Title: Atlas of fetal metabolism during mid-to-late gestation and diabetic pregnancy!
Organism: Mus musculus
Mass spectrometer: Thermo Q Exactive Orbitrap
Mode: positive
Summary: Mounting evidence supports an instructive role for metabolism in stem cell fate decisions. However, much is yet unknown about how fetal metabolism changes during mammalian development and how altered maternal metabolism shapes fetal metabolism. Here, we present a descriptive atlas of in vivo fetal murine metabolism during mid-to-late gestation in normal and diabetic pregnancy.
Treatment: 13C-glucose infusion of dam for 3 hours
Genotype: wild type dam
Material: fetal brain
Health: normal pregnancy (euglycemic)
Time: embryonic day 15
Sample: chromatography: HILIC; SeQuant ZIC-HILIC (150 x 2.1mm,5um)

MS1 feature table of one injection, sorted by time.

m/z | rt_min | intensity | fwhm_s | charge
554.1403 | 10.03 | 1.7e4 | 23 | -
260.0103 | 10.03 | 1.0e4 | 33 | -
118.0726 | 10.03 | 8.1e3 | 50 | -
291.0817 | 10.09 | 6.5e4 | 20 | -
204.1472 | 10.09 | 3.7e4 | 23 | -
218.9839 | 10.09 | 3.4e4 | 29 | -
340.0799 | 10.09 | 2.4e4 | 20 | -
172.0966 | 10.09 | 2.3e4 | 484 | -
395.0857 | 10.09 | 1.6e4 | 13 | -
240.9247 | 10.09 | 1.3e4 | 26 | -
300.9831 | 10.09 | 1.2e4 | 26 | -
244.0330 | 10.09 | 1.1e4 | 33 | -
278.2109 | 10.09 | 9.1e3 | 210 | -
203.0525 | 10.09 | 8.5e3 | 23 | -
746.0963 | 10.14 | 5.6e4 | 23 | 1
301.1518 | 10.14 | 4.6e4 | 23 | -
330.0722 | 10.14 | 3.7e4 | 109 | -
171.1375 | 10.14 | 1.9e4 | 47 | -
156.0247 | 10.14 | 1.3e4 | 30 | -
537.5993 | 10.14 | 1.2e4 | 17 | -
307.9454 | 10.14 | 1.1e4 | 23 | -
218.1383 | 10.14 | 9.6e3 | 124 | -
173.1169 | 10.14 | 9.1e3 | 96 | -
150.0582 | 10.14 | 8.8e3 | 51 | -
238.0375 | 10.19 | 1.2e5 | 16 | -
205.1542 | 10.19 | 4.3e4 | 26 | -
537.0976 | 10.19 | 4.1e4 | 20 | -
993.7055 | 10.19 | 2.0e4 | 53 | -
246.1332 | 10.19 | 1.8e4 | 202 | -
754.1757 | 10.19 | 1.5e4 | 13 | -
735.1008 | 10.19 | 1.4e4 | 20 | -
184.0463 | 10.19 | 1.2e4 | 37 | -
330.2014 | 10.19 | 1.0e4 | 54 | -
134.0810 | 10.19 | 9.9e3 | 114 | -
141.0909 | 10.19 | 9.7e3 | 127 | -
226.1071 | 10.19 | 9.2e3 | 100 | -
309.1648 | 10.25 | 1.6e5 | 23 | 1
308.0816 | 10.25 | 1.5e5 | 16 | 2
212.1053 | 10.25 | 1.1e5 | 58 | -
250.0504 | 10.25 | 1.1e5 | 27 | -
212.1307 | 10.25 | 1.0e5 | 20 | -
188.1154 | 10.25 | 7.2e4 | 16 | -
399.1437 | 10.25 | 6.2e4 | 26 | 1
355.0181 | 10.25 | 6.0e4 | 20 | -
669.0774 | 10.25 | 5.6e4 | 20 | 1
651.1076 | 10.25 | 5.3e4 | 20 | 1
382.1995 | 10.25 | 4.7e4 | 27 | 1
146.1650 | 10.25 | 4.0e4 | 20 | -
657.1210 | 10.25 | 3.9e4 | 20 | -
212.1083 | 10.25 | 3.9e4 | 61 | -
372.0446 | 10.25 | 3.2e4 | 20 | -
824.2455 | 10.25 | 3.0e4 | 13 | -
320.1084 | 10.25 | 2.4e4 | 26 | -
749.0796 | 10.25 | 2.3e4 | 23 | -
930.2220 | 10.25 | 2.2e4 | 13 | -
70.5706 | 10.25 | 2.2e4 | 16 | -
484.1154 | 10.25 | 1.9e4 | 13 | -
326.0562 | 10.25 | 1.9e4 | 13 | -
612.0706 | 10.25 | 1.4e4 | 17 | -
218.1497 | 10.25 | 1.4e4 | 23 | -
274.1756 | 10.25 | 1.2e4 | 16 | -
104.0594 | 10.25 | 1.2e4 | 50 | -
198.1234 | 10.25 | 1.1e4 | 23 | -
171.0884 | 10.25 | 1.1e4 | 69 | -
625.1403 | 10.25 | 1.1e4 | 13 | -
224.1280 | 10.25 | 1.0e4 | 90 | -
225.1229 | 10.25 | 9.3e3 | 61 | -
311.0896 | 10.25 | 9.2e3 | 27 | -
206.1022 | 10.25 | 9.1e3 | 123 | -
342.1694 | 10.25 | 8.2e3 | 44 | -
286.2008 | 10.25 | 6.8e3 | 51 | -
100.1124 | 10.31 | 1.1e5 | 37 | 1
590.0882 | 10.31 | 1.0e5 | 20 | 1
277.1024 | 10.31 | 8.3e4 | 16 | 1
276.1952 | 10.31 | 8.0e4 | 516 | -
375.2228 | 10.31 | 4.1e4 | 16 | -
313.1748 | 10.31 | 3.3e4 | 316 | -
612.1258 | 10.31 | 3.2e4 | 20 | -
261.1206 | 10.31 | 2.2e4 | 33 | -
423.1821 | 10.31 | 1.5e4 | 98 | -
244.1900 | 10.31 | 1.3e4 | 366 | -
189.1133 | 10.31 | 1.1e4 | 130 | -
394.1884 | 10.31 | 1.1e4 | 40 | -
201.1121 | 10.31 | 1.0e4 | 139 | -
171.1718 | 10.31 | 1.0e4 | 30 | -
212.0587 | 10.36 | 1.2e5 | 44 | -
733.1055 | 10.36 | 7.2e4 | 23 | 1
112.0871 | 10.36 | 5.3e4 | 341 | -
212.0748 | 10.36 | 3.0e4 | 90 | -
316.1610 | 10.36 | 2.5e4 | 37 | -
270.0577 | 10.36 | 2.3e4 | 13 | -
103.0869 | 10.36 | 1.8e4 | 37 | -
755.0887 | 10.36 | 1.6e4 | 20 | -
95.0608 | 10.36 | 1.0e4 | 160 | -
213.1807 | 10.36 | 8.2e3 | 17 | -
118.1206 | 10.36 | 8.1e3 | 17 | -
159.1238 | 10.36 | 6.6e3 | 51 | -
711.1250 | 10.41 | 1.9e5 | 13 | 1
248.0760 | 10.41 | 1.2e5 | 17 | 1
245.0764 | 10.41 | 4.5e4 | 17 | -
212.0542 | 10.41 | 3.7e4 | 113 | -
342.2012 | 10.41 | 2.9e4 | 71 | -
285.0688 | 10.41 | 2.1e4 | 17 | -
387.1389 | 10.41 | 1.2e4 | 24 | -
308.0332 | 10.41 | 1.2e4 | 23 | -
202.1071 | 10.41 | 8.4e3 | 120 | -
249.0713 | 10.47 | 5.4e4 | 20 | -
831.0778 | 10.47 | 1.9e4 | 27 | -
202.9972 | 10.47 | 1.7e4 | 21 | -
300.9735 | 10.47 | 1.6e4 | 14 | -
212.1272 | 10.53 | 1.4e5 | 73 | -
142.9384 | 10.53 | 8.8e4 | 21 | -
137.9831 | 10.53 | 4.8e4 | 17 | -
244.0231 | 10.53 | 3.3e4 | 21 | -
176.9613 | 10.53 | 3.3e4 | 27 | -
252.9766 | 10.53 | 3.1e4 | 14 | -
257.9318 | 10.53 | 2.7e4 | 14 | -
133.0277 | 10.53 | 2.4e4 | 14 | -
260.0008 | 10.53 | 2.4e4 | 21 | -
198.9431 | 10.53 | 2.3e4 | 21 | -
264.0531 | 10.53 | 2.3e4 | 24 | -
212.1175 | 10.53 | 2.0e4 | 30 | -
224.9784 | 10.53 | 2.0e4 | 21 | -
248.0213 | 10.53 | 2.0e4 | 14 | -
262.8873 | 10.53 | 2.0e4 | 14 | -
218.9746 | 10.53 | 1.8e4 | 21 | -
183.9650 | 10.53 | 1.7e4 | 17 | -
193.9881 | 10.53 | 1.7e4 | 17 | -
164.9203 | 10.53 | 1.4e4 | 28 | -
158.9123 | 10.53 | 1.4e4 | 17 | -
397.1016 | 10.53 | 1.4e4 | 21 | -
290.0719 | 10.53 | 1.1e4 | 20 | -
314.1703 | 10.53 | 9.4e3 | 24 | -
340.0267 | 10.53 | 9.1e3 | 14 | -
223.9444 | 10.53 | 8.8e3 | 14 | -
354.0251 | 10.53 | 8.1e3 | 17 | -
212.0137 | 10.59 | 1.1e5 | 59 | 1
250.0375 | 10.59 | 4.1e4 | 24 | 1
621.9402 | 10.59 | 3.1e4 | 27 | -
189.1867 | 10.59 | 1.7e4 | 18 | -
626.9029 | 10.59 | 1.4e4 | 21 | -
205.1294 | 10.59 | 9.2e3 | 24 | -
184.0080 | 10.59 | 9.1e3 | 17 | -
167.1065 | 10.59 | 7.8e3 | 87 | -
200.1835 | 10.59 | 7.5e3 | 84 | -
484.9745 | 10.65 | 1.2e5 | 24 | 1
547.9707 | 10.65 | 1.1e5 | 24 | 1
506.9572 | 10.65 | 7.4e4 | 28 | 1
523.9706 | 10.65 | 7.3e4 | 28 | 1
506.9428 | 10.65 | 4.0e4 | 28 | 1
466.0125 | 10.65 | 3.8e4 | 28 | -
564.9972 | 10.65 | 2.8e4 | 28 | 1
524.9549 | 10.65 | 1.8e4 | 24 | -
563.9479 | 10.65 | 1.8e4 | 24 | -
189.2301 | 10.65 | 1.5e4 | 28 | -
604.9191 | 10.65 | 1.3e4 | 24 | -
254.1607 | 10.65 | 1.3e4 | 31 | -
528.9231 | 10.65 | 1.2e4 | 21 | -
561.9678 | 10.65 | 1.0e4 | 18 | -
152.0559 | 10.65 | 9.8e3 | 21 | -
189.1670 | 10.65 | 9.7e3 | 14 | -
177.0544 | 10.65 | 5.8e3 | 24 | -
212.0683 | 10.70 | 1.2e5 | 18 | -
211.0641 | 10.70 | 1.2e5 | 18 | -
268.0657 | 10.70 | 5.5e4 | 18 | -
296.0971 | 10.70 | 4.1e4 | 18 | -
193.0340 | 10.70 | 3.8e4 | 18 | -
213.0707 | 10.70 | 3.7e4 | 18 | -
269.0693 | 10.70 | 1.8e4 | 18 | -
147.0287 | 10.70 | 1.7e4 | 18 | -
270.0726 | 10.70 | 1.7e4 | 14 | -
214.0742 | 10.70 | 1.5e4 | 18 | -
190.1567 | 10.70 | 1.5e4 | 24 | -
569.9524 | 10.70 | 1.4e4 | 31 | -
528.9398 | 10.70 | 1.3e4 | 31 | -
541.9807 | 10.70 | 1.2e4 | 24 | -
104.0428 | 10.70 | 1.2e4 | 83 | -
529.9853 | 10.70 | 1.0e4 | 28 | -
157.0283 | 10.70 | 1.0e4 | 120 | -
118.0515 | 10.70 | 9.7e3 | 104 | -
262.1432 | 10.70 | 9.3e3 | 97 | -
507.0268 | 10.70 | 8.8e3 | 18 | -
334.9636 | 10.70 | 8.3e3 | 14 | -
422.0350 | 10.70 | 8.2e3 | 18 | -
187.0963 | 10.70 | 6.4e3 | 87 | -
216.0191 | 10.76 | 1.6e5 | 21 | -
217.0225 | 10.76 | 1.6e5 | 21 | -
297.0561 | 10.76 | 1.0e5 | 24 | -
230.9898 | 10.76 | 9.4e4 | 21 | -
218.0258 | 10.76 | 5.2e4 | 17 | -
256.0297 | 10.76 | 4.1e4 | 28 | -
298.0593 | 10.76 | 3.9e4 | 24 | -
212.1307 | 10.76 | 3.4e4 | 21 | -
238.0917 | 10.76 | 3.2e4 | 18 | 1
299.0626 | 10.76 | 3.1e4 | 24 | -
231.9929 | 10.76 | 2.9e4 | 17 | -
232.9967 | 10.76 | 2.5e4 | 17 | -
224.0759 | 10.76 | 2.3e4 | 18 | -
274.0400 | 10.76 | 2.1e4 | 21 | -
298.1866 | 10.76 | 2.0e4 | 45 | -
243.1370 | 10.76 | 1.9e4 | 92 | -
219.0296 | 10.76 | 1.8e4 | 17 | -
297.1003 | 10.76 | 1.6e4 | 14 | -
257.0331 | 10.76 | 1.5e4 | 24 | -
299.0536 | 10.76 | 1.4e4 | 21 | -
214.6462 | 10.76 | 1.2e4 | 24 | -
258.0364 | 10.76 | 1.2e4 | 24 | -
300.0654 | 10.76 | 1.2e4 | 21 | -
164.1280 | 10.76 | 1.1e4 | 45 | -
313.0335 | 10.76 | 1.0e4 | 27 | -
279.0144 | 10.76 | 7.3e3 | 17 | -
144.1382 | 10.76 | 5.9e3 | 28 | -
153.0908 | 10.76 | 5.6e3 | 31 | -
264.0709 | 10.82 | 5.0e4 | 17 | -
606.0830 | 10.82 | 3.9e4 | 17 | 1
236.9979 | 10.82 | 3.1e4 | 24 | -
278.0114 | 10.82 | 2.1e4 | 27 | -
286.0528 | 10.82 | 1.7e4 | 14 | -
609.0928 | 10.82 | 1.3e4 | 17 | -
354.0063 | 10.82 | 1.1e4 | 17 | -
270.1806 | 10.82 | 1.0e4 | 55 | -
239.0041 | 10.82 | 9.6e3 | 21 | -
238.0012 | 10.82 | 9.6e3 | 35 | -
369.2487 | 10.88 | 1.7e5 | 27 | 1
406.1448 | 10.88 | 3.3e4 | 17 | -
212.1389 | 10.88 | 2.2e4 | 31 | -
608.0895 | 10.88 | 1.6e4 | 14 | -
344.0127 | 10.88 | 8.5e3 | 24 | -
343.0091 | 10.88 | 7.8e3 | 21 | -
154.0861 | 10.88 | 6.9e3 | 73 | -
201.1232 | 10.88 | 5.7e3 | 34 | -
133.0910 | 10.93 | 1.7e4 | 13 | -
322.9918 | 10.93 | 1.2e4 | 28 | -
342.0060 | 10.93 | 1.1e4 | 42 | -
347.0225 | 10.93 | 1.0e4 | 31 | -
213.1217 | 10.93 | 9.3e3 | 28 | -
99.0557 | 10.93 | 6.8e3 | 87 | -
83.0609 | 10.93 | 6.3e3 | 63 | -
202.1437 | 10.93 | 5.9e3 | 59 | -
483.9908 | 10.99 | 1.2e5 | 24 | 1
185.1283 | 10.99 | 4.0e4 | 27 | -
133.0561 | 10.99 | 3.7e4 | 28 | -
505.9577 | 10.99 | 3.6e4 | 28 | -
133.0917 | 10.99 | 2.2e4 | 14 | -
522.9867 | 10.99 | 1.9e4 | 24 | -
546.9856 | 10.99 | 1.7e4 | 24 | -
505.9738 | 10.99 | 1.2e4 | 31 | -
133.0762 | 10.99 | 9.6e3 | 21 | -
240.9247 | 10.99 | 8.3e3 | 66 | -
306.0924 | 11.04 | 2.1e5 | 17 | 1
357.2487 | 11.04 | 1.6e5 | 28 | 1
328.0743 | 11.04 | 7.1e4 | 17 | -
155.0789 | 11.04 | 4.9e4 | 24 | -
344.1841 | 11.04 | 3.9e4 | 24 | -
179.1283 | 11.04 | 3.7e4 | 28 | -
136.1071 | 11.04 | 2.6e4 | 24 | -
188.1754 | 11.04 | 2.0e4 | 70 | -
527.9406 | 11.04 | 1.4e4 | 20 | -
527.0327 | 11.04 | 1.3e4 | 14 | -
177.0608 | 11.04 | 1.3e4 | 24 | -
177.0865 | 11.04 | 9.8e3 | 31 | -
196.0929 | 11.04 | 9.7e3 | 21 | -
195.0589 | 11.04 | 9.5e3 | 21 | -
464.0803 | 11.10 | 8.5e4 | 21 | 1
133.1387 | 11.10 | 3.8e4 | 17 | -
133.0579 | 11.10 | 3.8e4 | 10 | -
133.1134 | 11.10 | 3.0e4 | 21 | -
466.0867 | 11.10 | 2.6e4 | 14 | 1
163.1075 | 11.10 | 2.5e4 | 28 | -
486.0623 | 11.10 | 1.5e4 | 14 | -
116.1059 | 11.10 | 9.0e3 | 39 | -
100.0396 | 11.10 | 5.4e3 | 63 | -
306.0749 | 11.16 | 6.7e4 | 18 | -
133.1373 | 11.16 | 4.1e4 | 21 | -
133.0922 | 11.16 | 2.1e4 | 21 | -
340.0622 | 11.16 | 1.6e4 | 28 | -
157.0857 | 11.16 | 5.9e3 | 52 | -
170.1286 | 11.16 | 5.3e3 | 63 | -
203.0064 | 11.22 | 5.5e4 | 80 | -
424.1010 | 11.22 | 5.1e4 | 18 | -
372.0344 | 11.22 | 4.2e4 | 25 | -
243.1573 | 11.22 | 2.3e4 | 25 | -
242.9989 | 11.22 | 1.8e4 | 70 | -
328.0570 | 11.22 | 1.5e4 | 14 | -
446.0829 | 11.22 | 1.4e4 | 14 | -
232.1651 | 11.22 | 8.8e3 | 18 | -
251.0409 | 11.22 | 7.5e3 | 25 | -
252.0439 | 11.22 | 7.5e3 | 18 | -
274.1757 | 11.22 | 7.0e3 | 53 | -
128.1070 | 11.22 | 6.9e3 | 77 | -
394.0165 | 11.22 | 6.8e3 | 14 | -
156.0249 | 11.22 | 6.6e3 | 77 | -
392.2866 | 11.22 | 5.9e3 | 35 | -
157.0736 | 11.22 | 4.8e3 | 28 | -
142.9480 | 11.28 | 7.0e4 | 73 | -
260.0101 | 11.28 | 1.1e4 | 70 | -
158.9219 | 11.28 | 1.1e4 | 66 | -
171.0534 | 11.28 | 9.1e3 | 77 | -
300.9830 | 11.28 | 6.6e3 | 56 | -
828.4214 | 11.28 | 5.0e3 | 21 | -
212.1259 | 11.34 | 5.1e4 | 35 | -
144.1018 | 11.34 | 2.9e4 | 35 | -
244.0330 | 11.34 | 1.1e4 | 66 | -
221.0169 | 11.34 | 9.9e3 | 97 | -
218.1498 | 11.34 | 8.2e3 | 21 | -
354.0351 | 11.34 | 8.1e3 | 49 | -
96.9577 | 11.34 | 7.6e3 | 63 | -
405.1988 | 11.34 | 7.0e3 | 49 | -
225.1228 | 11.34 | 6.3e3 | 39 | -
157.1698 | 11.34 | 5.1e3 | 28 | -
198.0071 | 11.34 | 4.8e3 | 39 | -
372.2154 | 11.40 | 8.7e4 | 21 | 1
183.1102 | 11.40 | 6.1e4 | 21 | -
212.0591 | 11.40 | 5.8e4 | 39 | -
162.1254 | 11.40 | 2.9e4 | 21 | -
164.9299 | 11.40 | 2.7e4 | 70 | -
188.1391 | 11.40 | 2.1e4 | 21 | -
205.0923 | 11.40 | 2.0e4 | 21 | -
274.0564 | 11.40 | 1.5e4 | 60 | -
223.0899 | 11.40 | 1.3e4 | 21 | -
281.0867 | 11.40 | 1.3e4 | 18 | -
291.0679 | 11.40 | 1.2e4 | 73 | -
265.1502 | 11.40 | 9.6e3 | 18 | -
205.1182 | 11.40 | 8.4e3 | 28 | -
280.9833 | 11.40 | 7.6e3 | 56 | -
112.0508 | 11.40 | 7.1e3 | 73 | -
262.9066 | 11.40 | 7.1e3 | 39 | -
281.1278 | 11.40 | 6.7e3 | 18 | -
206.0550 | 11.40 | 5.4e3 | 39 | -
212.0108 | 11.45 | 5.9e4 | 25 | -
341.0025 | 11.45 | 4.8e4 | 56 | -
358.0291 | 11.45 | 4.3e4 | 21 | -
161.1051 | 11.45 | 4.0e4 | 25 | -
161.0736 | 11.45 | 3.6e4 | 25 | -
161.1212 | 11.45 | 2.6e4 | 25 | -
161.1519 | 11.45 | 2.3e4 | 25 | -
160.0756 | 11.45 | 2.1e4 | 42 | -
362.9843 | 11.45 | 2.0e4 | 56 | -
161.1193 | 11.45 | 1.1e4 | 21 | -
161.1006 | 11.45 | 9.5e3 | 21 | -
205.0040 | 11.45 | 8.5e3 | 66 | -
171.0879 | 11.45 | 8.1e3 | 28 | -
140.0211 | 11.45 | 6.8e3 | 97 | -
133.0607 | 11.45 | 6.3e3 | 32 | -
354.2842 | 11.45 | 5.5e3 | 14 | -
123.0072 | 11.45 | 5.0e3 | 32 | -
216.1592 | 11.45 | 4.3e3 | 25 | -
598.0669 | 11.51 | 7.5e4 | 18 | 1
177.1021 | 11.51 | 2.8e4 | 42 | -
201.9725 | 11.51 | 2.1e4 | 70 | -
603.0237 | 11.51 | 1.9e4 | 18 | -
223.9540 | 11.51 | 1.9e4 | 56 | -
405.0086 | 11.51 | 1.2e4 | 18 | -
198.0008 | 11.51 | 7.6e3 | 63 | -
274.9934 | 11.51 | 5.9e3 | 28 | -
104.0745 | 11.51 | 5.3e3 | 28 | -
150.0265 | 11.51 | 5.0e3 | 18 | -
212.0330 | 11.51 | 4.6e3 | 35 | -
217.9498 | 11.57 | 2.1e4 | 70 | -
256.0585 | 11.57 | 1.3e4 | 63 | -
222.9205 | 11.57 | 1.1e4 | 56 | -
499.0789 | 11.57 | 7.7e3 | 14 | -
277.0944 | 11.57 | 6.7e3 | 46 | -
523.9970 | 11.63 | 9.4e4 | 32 | 1
197.0084 | 11.63 | 1.3e4 | 53 | -
180.0616 | 11.63 | 1.1e4 | 63 | -
160.1078 | 11.63 | 1.1e4 | 72 | -
545.9634 | 11.63 | 8.9e3 | 28 | -
643.9426 | 11.63 | 7.4e3 | 18 | -
251.9777 | 11.63 | 4.5e3 | 21 | -
563.9763 | 11.69 | 2.7e4 | 32 | 1
562.9927 | 11.69 | 2.0e4 | 28 | -
586.9928 | 11.69 | 1.7e4 | 32 | -
545.9788 | 11.69 | 1.4e4 | 21 | -
581.0034 | 11.69 | 1.2e4 | 28 | -
168.9458 | 11.69 | 1.0e4 | 56 | -
585.9584 | 11.69 | 9.0e3 | 21 | -
143.0484 | 11.69 | 7.2e3 | 87 | -
190.9571 | 11.69 | 6.0e3 | 25 | -
250.9938 | 11.69 | 5.5e3 | 21 | -
567.9463 | 11.69 | 4.8e3 | 18 | -
193.0017 | 11.69 | 4.1e3 | 18 | -
128.9535 | 11.75 | 3.4e4 | 63 | -
193.0946 | 11.75 | 3.2e4 | 60 | -
120.9724 | 11.75 | 2.7e4 | 60 | -
261.1205 | 11.75 | 2.7e4 | 77 | -
186.9439 | 11.75 | 1.8e4 | 53 | -
220.9247 | 11.75 | 1.8e4 | 66 | -
163.0326 | 11.75 | 1.6e4 | 73 | -
162.9289 | 11.75 | 1.6e4 | 63 | -
203.9555 | 11.75 | 1.3e4 | 70 | -
202.9214 | 11.75 | 1.2e4 | 53 | -
239.9321 | 11.75 | 8.7e3 | 49 | -
203.0525 | 11.75 | 8.5e3 | 63 | -
202.0683 | 11.75 | 8.4e3 | 35 | -
179.0276 | 11.75 | 7.4e3 | 46 | -
290.0339 | 11.75 | 7.3e3 | 53 | -
136.9497 | 11.75 | 6.5e3 | 28 | -
142.0516 | 11.75 | 6.4e3 | 46 | -
177.9935 | 11.75 | 6.1e3 | 35 | -
